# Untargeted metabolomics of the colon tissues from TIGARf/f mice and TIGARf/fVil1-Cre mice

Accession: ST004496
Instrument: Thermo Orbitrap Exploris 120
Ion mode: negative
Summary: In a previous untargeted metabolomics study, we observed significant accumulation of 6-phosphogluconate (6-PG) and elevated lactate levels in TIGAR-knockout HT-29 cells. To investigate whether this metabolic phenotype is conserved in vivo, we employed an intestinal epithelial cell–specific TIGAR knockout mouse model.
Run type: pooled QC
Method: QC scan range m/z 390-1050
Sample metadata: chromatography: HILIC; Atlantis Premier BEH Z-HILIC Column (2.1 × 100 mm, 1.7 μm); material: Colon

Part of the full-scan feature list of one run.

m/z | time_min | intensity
805.8698 | 3.80 | 3.2e4
543.8868 | 3.80 | 2.7e4
842.8886 | 3.80 | 2.4e4
540.9690 | 3.80 | 2.2e4
781.8251 | 3.80 | 2.0e4
503.9513 | 3.80 | 2.0e4
887.8731 | 3.80 | 1.9e4
476.9326 | 3.80 | 1.7e4
554.8998 | 3.80 | 1.7e4
600.8687 | 3.80 | 1.5e4
683.9306 | 3.80 | 1.5e4
445.9092 | 3.80 | 1.4e4
725.8677 | 3.80 | 1.4e4
985.8502 | 3.80 | 1.3e4
879.8024 | 3.80 | 1.3e4
763.8595 | 3.80 | 1.2e4
762.8788 | 3.81 | 5.3e4
625.8901 | 3.81 | 3.7e4
598.8711 | 3.81 | 3.2e4
966.9024 | 3.81 | 3.2e4
744.9117 | 3.81 | 2.9e4
942.8602 | 3.81 | 2.5e4
780.8503 | 3.81 | 2.4e4
682.8731 | 3.81 | 2.3e4
699.8219 | 3.81 | 2.2e4
662.9085 | 3.81 | 2.1e4
500.8932 | 3.81 | 1.8e4
636.9028 | 3.81 | 1.8e4
656.9127 | 3.81 | 1.7e4
734.8799 | 3.81 | 1.5e4
924.8926 | 3.81 | 1.4e4
863.8291 | 3.81 | 1.4e4
756.8051 | 3.81 | 1.3e4
783.8242 | 3.81 | 1.1e4
1040.8371 | 3.81 | 1.1e4
908.8611 | 3.81 | 1.1e4
418.8899 | 3.81 | 1.1e4
1024.8621 | 3.81 | 1.1e4
944.8567 | 3.81 | 1.1e4
680.8751 | 3.82 | 4.6e4
707.8938 | 3.82 | 4.1e4
405.9740 | 3.82 | 3.6e4
764.8763 | 3.82 | 2.7e4
442.9920 | 3.82 | 2.6e4
826.9149 | 3.82 | 2.4e4
683.8484 | 3.82 | 2.4e4
585.9548 | 3.82 | 2.3e4
640.9390 | 3.82 | 2.3e4
558.9359 | 3.82 | 2.2e4
862.8527 | 3.82 | 1.6e4
746.9857 | 3.82 | 1.5e4
601.8459 | 3.82 | 1.4e4
822.8354 | 3.82 | 1.2e4
456.9226 | 3.82 | 1.2e4
628.8653 | 3.82 | 1.2e4
868.9271 | 3.83 | 5.7e4
844.8838 | 3.83 | 3.6e4
402.9164 | 3.83 | 1.6e4
538.9255 | 3.83 | 1.5e4
908.9176 | 3.83 | 1.5e4
718.9054 | 3.83 | 1.4e4
710.8686 | 3.83 | 1.4e4
740.8315 | 3.83 | 1.3e4
685.8473 | 3.83 | 1.3e4
767.8529 | 3.83 | 1.3e4
969.8768 | 3.83 | 1.3e4
836.8106 | 3.83 | 1.1e4
664.9010 | 3.84 | 5.7e4
950.9286 | 3.84 | 3.6e4
609.9161 | 3.84 | 3.4e4
789.8971 | 3.84 | 3.2e4
487.9773 | 3.84 | 3.0e4
667.9573 | 3.84 | 2.6e4
460.9583 | 3.84 | 2.6e4
527.9127 | 3.84 | 2.3e4
871.8991 | 3.84 | 2.3e4
765.8515 | 3.84 | 2.1e4
846.8791 | 3.84 | 1.9e4
585.8717 | 3.84 | 1.5e4
820.8364 | 3.84 | 1.4e4
847.8549 | 3.84 | 1.3e4
928.8805 | 3.84 | 1.3e4
764.9290 | 3.84 | 1.2e4
561.9104 | 3.84 | 1.2e4
682.9250 | 3.84 | 1.1e4
792.8740 | 3.84 | 1.1e4
974.8884 | 3.84 | 1.1e4
746.9048 | 3.85 | 5.8e4
691.9198 | 3.85 | 5.3e4
582.8970 | 3.85 | 3.1e4
926.8868 | 3.85 | 2.4e4
1032.9308 | 3.85 | 2.1e4
646.9341 | 3.85 | 1.9e4
724.8575 | 3.85 | 1.7e4
738.8296 | 3.85 | 1.7e4
640.8544 | 3.85 | 1.5e4
408.9486 | 3.85 | 1.2e4
544.9594 | 3.85 | 1.2e4
902.8393 | 3.85 | 1.2e4
876.9131 | 3.85 | 1.1e4
508.9642 | 3.86 | 4.8e4
569.9808 | 3.86 | 4.1e4
542.9618 | 3.86 | 3.2e4
810.9413 | 3.86 | 2.7e4
722.8590 | 3.86 | 2.4e4
694.8944 | 3.86 | 1.9e4
429.9354 | 3.86 | 1.7e4
584.8946 | 3.86 | 1.4e4
953.9015 | 3.86 | 1.3e4
612.8906 | 3.86 | 1.3e4
929.8585 | 3.86 | 1.3e4
751.8772 | 3.86 | 1.2e4
888.8649 | 3.86 | 1.2e4
728.9377 | 3.87 | 3.1e4
748.9018 | 3.87 | 2.8e4
667.8747 | 3.87 | 2.7e4
804.8616 | 3.87 | 1.7e4
484.9194 | 3.87 | 1.6e4
626.9641 | 3.87 | 1.6e4
643.9128 | 3.87 | 1.4e4
600.9219 | 3.87 | 1.3e4
669.8734 | 3.87 | 1.3e4
463.9327 | 3.87 | 1.2e4
725.8318 | 3.87 | 1.1e4
773.9231 | 3.88 | 3.9e4
749.8767 | 3.88 | 2.7e4
1016.9574 | 3.88 | 2.3e4
524.9955 | 3.88 | 2.3e4
892.9451 | 3.88 | 1.9e4
937.9286 | 3.88 | 1.7e4
913.8838 | 3.88 | 1.3e4
858.9023 | 3.88 | 1.1e4
642.9914 | 3.88 | 1.1e4
642.9081 | 3.88 | 1.1e4
828.9086 | 3.89 | 4.8e4
934.9552 | 3.89 | 4.4e4
910.9115 | 3.89 | 3.3e4
855.9257 | 3.89 | 2.5e4
830.9048 | 3.89 | 2.1e4
1008.8892 | 3.89 | 1.6e4
958.9148 | 3.89 | 1.5e4
886.8651 | 3.89 | 1.4e4
706.8849 | 3.89 | 2.7e4
511.9387 | 3.89 | 2.1e4
568.9199 | 3.89 | 1.5e4
398.9813 | 3.89 | 1.4e4
572.9552 | 3.89 | 1.3e4
420.9399 | 3.89 | 1.2e4
1016.8738 | 3.89 | 1.2e4
642.8535 | 3.89 | 1.1e4
593.9423 | 3.90 | 4.1e4
831.8796 | 3.90 | 2.0e4
569.8980 | 3.90 | 1.9e4
708.8824 | 3.90 | 1.7e4
870.8900 | 3.90 | 1.6e4
653.8998 | 3.90 | 1.4e4
776.8984 | 3.90 | 1.4e4
791.8614 | 3.90 | 1.1e4
624.9650 | 3.91 | 4.0e4
566.9231 | 3.91 | 3.8e4
651.9006 | 3.91 | 3.5e4
733.9024 | 3.91 | 3.5e4
731.0123 | 3.91 | 3.3e4
814.9304 | 3.91 | 2.4e4
992.9148 | 3.91 | 2.0e4
748.9561 | 3.91 | 1.7e4
860.9386 | 3.91 | 1.6e4
806.8612 | 3.91 | 1.3e4
1040.9177 | 3.91 | 1.2e4
817.9051 | 3.91 | 1.1e4
684.9262 | 3.91 | 1.1e4
757.9485 | 3.92 | 5.3e4
480.9846 | 3.92 | 2.3e4
788.8865 | 3.92 | 2.2e4
837.9807 | 3.92 | 2.0e4
440.9484 | 3.92 | 1.8e4
545.9365 | 3.92 | 1.6e4
709.8573 | 3.92 | 1.3e4
872.8902 | 3.92 | 1.1e4
447.9589 | 3.93 | 2.5e4
627.9392 | 3.93 | 2.3e4
624.8826 | 3.93 | 2.1e4
654.8746 | 3.93 | 1.8e4
604.9540 | 3.93 | 1.8e4
702.9322 | 3.93 | 1.6e4
724.9100 | 3.93 | 1.3e4
502.9450 | 3.93 | 1.2e4
649.9344 | 3.93 | 1.2e4
688.9175 | 3.93 | 1.1e4
650.9242 | 3.94 | 2.9e4
673.9755 | 3.94 | 2.8e4
896.9338 | 3.94 | 1.9e4
474.9781 | 3.94 | 1.8e4
620.9282 | 3.94 | 1.8e4
553.9239 | 3.94 | 1.7e4
918.9030 | 3.94 | 1.2e4
1003.9569 | 3.94 | 1.2e4
712.9632 | 3.95 | 3.6e4
732.9274 | 3.95 | 3.1e4
815.9044 | 3.95 | 2.5e4
732.9822 | 3.95 | 2.2e4
630.9606 | 3.95 | 2.1e4
876.9699 | 3.95 | 1.9e4
608.9089 | 3.95 | 1.9e4
522.9517 | 3.95 | 1.9e4
790.8872 | 3.95 | 1.8e4
446.9814 | 3.95 | 1.8e4
706.9682 | 3.95 | 1.8e4
830.9598 | 3.95 | 1.6e4
842.9272 | 3.95 | 1.2e4
447.0343 | 3.95 | 1.2e4
522.8979 | 3.95 | 1.2e4
482.9803 | 3.95 | 1.1e4
715.9370 | 3.95 | 1.1e4
918.9806 | 3.96 | 5.8e4
839.9509 | 3.96 | 3.3e4
794.9668 | 3.96 | 3.2e4
634.9495 | 3.96 | 2.2e4
718.0123 | 3.96 | 1.9e4
798.9560 | 3.96 | 1.7e4
744.9494 | 3.96 | 1.7e4
606.9973 | 3.96 | 1.6e4
596.9168 | 3.96 | 1.5e4
897.9074 | 3.96 | 1.5e4
668.9519 | 3.96 | 1.4e4
626.8788 | 3.96 | 1.4e4
735.9022 | 3.96 | 1.4e4
836.8975 | 3.96 | 1.3e4
715.0384 | 3.97 | 5.0e4
894.9362 | 3.97 | 4.2e4
651.9837 | 3.97 | 4.1e4
427.0182 | 3.97 | 4.1e4
550.9487 | 3.97 | 3.4e4
1000.9834 | 3.97 | 3.1e4
635.9261 | 3.97 | 2.8e4
717.9279 | 3.97 | 2.7e4
678.9201 | 3.97 | 2.5e4
976.9396 | 3.97 | 2.5e4
529.9625 | 3.97 | 2.1e4
556.9812 | 3.97 | 2.0e4
638.9838 | 3.97 | 2.0e4
799.9302 | 3.97 | 1.8e4
1024.9443 | 3.97 | 1.7e4
654.9575 | 3.97 | 1.6e4
814.9855 | 3.97 | 1.4e4
552.9464 | 3.97 | 1.3e4
692.9080 | 3.97 | 1.2e4
429.9930 | 3.97 | 1.1e4
940.9078 | 3.97 | 1.1e4
444.9843 | 3.98 | 5.6e4
636.0100 | 3.98 | 5.4e4
526.9878 | 3.98 | 5.3e4
608.9910 | 3.98 | 5.2e4
741.9746 | 3.98 | 4.5e4
796.9580 | 3.98 | 4.3e4
903.0058 | 3.98 | 4.3e4
509.0214 | 3.98 | 4.2e4
463.0117 | 3.98 | 3.7e4
577.9686 | 3.98 | 3.6e4
413.9613 | 3.98 | 2.9e4
611.9653 | 3.98 | 2.9e4
690.9121 | 3.98 | 2.6e4
495.9647 | 3.98 | 2.3e4
760.9237 | 3.98 | 2.2e4
662.9461 | 3.98 | 2.1e4
921.9536 | 3.98 | 1.9e4
666.9519 | 3.98 | 1.8e4
584.9483 | 3.98 | 1.8e4
772.9133 | 3.98 | 1.7e4
481.9829 | 3.98 | 1.7e4
942.9428 | 3.98 | 1.7e4
905.9797 | 3.98 | 1.3e4
484.9777 | 3.98 | 1.3e4
926.9668 | 3.98 | 1.3e4
693.9665 | 3.98 | 1.2e4
511.9958 | 3.98 | 1.2e4
731.9364 | 3.98 | 1.1e4
774.9133 | 3.98 | 1.1e4
586.9449 | 3.98 | 1.1e4
878.9609 | 3.98 | 2.5e4
823.9771 | 3.98 | 2.5e4
591.0241 | 3.98 | 2.3e4
690.9931 | 3.98 | 2.1e4
822.0061 | 3.98 | 2.0e4
627.0175 | 3.98 | 1.8e4
733.9854 | 3.98 | 1.5e4
860.9966 | 3.98 | 1.4e4
708.9358 | 3.98 | 1.3e4
719.9276 | 3.98 | 1.2e4
844.9637 | 3.98 | 1.2e4
693.8841 | 3.98 | 1.2e4
880.9599 | 3.98 | 1.1e4
1008.9671 | 3.99 | 1.2e4
737.9659 | 4.00 | 5.6e4
803.9951 | 4.00 | 5.0e4
819.9703 | 4.00 | 4.3e4
639.9885 | 4.00 | 4.2e4
901.9717 | 4.00 | 3.4e4
885.9990 | 4.00 | 2.9e4
779.9512 | 4.00 | 2.7e4
795.9248 | 4.00 | 2.7e4
454.9940 | 4.01 | 4.7e4
631.9997 | 4.01 | 4.4e4
536.9970 | 4.01 | 4.3e4
655.9627 | 4.01 | 3.5e4
549.9961 | 4.01 | 3.3e4
427.9752 | 4.01 | 3.2e4
778.9934 | 4.01 | 3.1e4
697.9471 | 4.01 | 3.0e4
557.9847 | 4.01 | 2.7e4
467.9930 | 4.01 | 2.3e4
475.9806 | 4.01 | 1.9e4
777.9595 | 4.01 | 1.4e4
615.9451 | 4.01 | 1.4e4
686.9579 | 4.01 | 1.3e4
607.9552 | 4.01 | 1.3e4
761.9859 | 4.02 | 5.8e4
666.9838 | 4.02 | 5.8e4
601.9900 | 4.02 | 5.3e4
532.9864 | 4.02 | 4.7e4
748.9866 | 4.02 | 4.7e4
696.9906 | 4.02 | 4.7e4
437.9843 | 4.02 | 4.5e4
614.9893 | 4.02 | 4.4e4
834.9657 | 4.02 | 4.2e4
828.0177 | 4.02 | 4.0e4
492.9685 | 4.02 | 3.9e4
843.9893 | 4.02 | 3.3e4
919.9462 | 4.02 | 3.1e4
410.9651 | 4.02 | 3.0e4
881.9470 | 4.02 | 2.7e4
682.9582 | 4.02 | 2.6e4
699.9703 | 4.02 | 2.3e4
617.9647 | 4.02 | 2.2e4
450.9830 | 4.02 | 2.0e4
1000.9033 | 4.02 | 1.8e4
687.9703 | 4.02 | 1.6e4
669.9569 | 4.02 | 1.5e4
695.9566 | 4.02 | 1.1e4
515.9770 | 4.03 | 5.8e4
956.9653 | 4.03 | 5.5e4
959.9385 | 4.03 | 5.2e4
826.9802 | 4.03 | 4.7e4
891.9756 | 4.03 | 4.7e4
731.9756 | 4.03 | 4.5e4
557.9617 | 4.03 | 4.2e4
899.9602 | 4.03 | 3.8e4
501.9984 | 4.03 | 3.3e4
964.9532 | 4.03 | 3.2e4
942.9882 | 4.03 | 3.0e4
734.9517 | 4.03 | 2.9e4
704.9541 | 4.03 | 2.8e4
892.9300 | 4.03 | 2.7e4
664.9706 | 4.03 | 2.6e4
1039.9279 | 4.03 | 2.6e4
600.9546 | 4.03 | 2.5e4
1009.9788 | 4.03 | 2.0e4
559.9589 | 4.03 | 1.8e4
746.9743 | 4.03 | 1.8e4
760.9506 | 4.03 | 1.6e4
485.0682 | 4.03 | 1.2e4
592.9993 | 4.03 | 1.1e4
958.0104 | 4.04 | 5.8e4
743.9407 | 4.04 | 5.0e4
890.9376 | 4.04 | 4.9e4
868.9543 | 4.04 | 4.7e4
1037.9331 | 4.04 | 4.7e4
870.9486 | 4.04 | 4.1e4
596.9443 | 4.04 | 3.9e4
578.9480 | 4.04 | 3.4e4
577.9500 | 4.04 | 3.2e4
771.9459 | 4.04 | 2.3e4
745.9379 | 4.04 | 2.0e4
811.9651 | 4.04 | 1.7e4
401.0873 | 4.04 | 1.4e4
960.0036 | 4.04 | 1.3e4
684.0027 | 4.04 | 5.8e4
576.9520 | 4.04 | 5.3e4
787.0350 | 4.04 | 5.2e4
751.0766 | 4.04 | 5.2e4
430.9532 | 4.04 | 4.2e4
537.0069 | 4.04 | 4.1e4
411.9814 | 4.04 | 3.8e4
398.0141 | 4.04 | 2.7e4
435.9699 | 4.04 | 2.5e4
846.9704 | 4.04 | 2.4e4
1017.9464 | 4.04 | 2.3e4
922.0522 | 4.04 | 2.3e4
662.0189 | 4.04 | 2.2e4
1025.9581 | 4.04 | 1.8e4
626.0628 | 4.04 | 1.8e4
725.9459 | 4.04 | 1.8e4
802.0476 | 4.04 | 1.7e4
856.9750 | 4.04 | 1.5e4
640.9259 | 4.04 | 1.5e4
1003.9746 | 4.04 | 1.3e4
968.0760 | 4.05 | 5.2e4
946.0945 | 4.05 | 4.9e4
769.9501 | 4.05 | 3.6e4
1028.0138 | 4.05 | 3.5e4
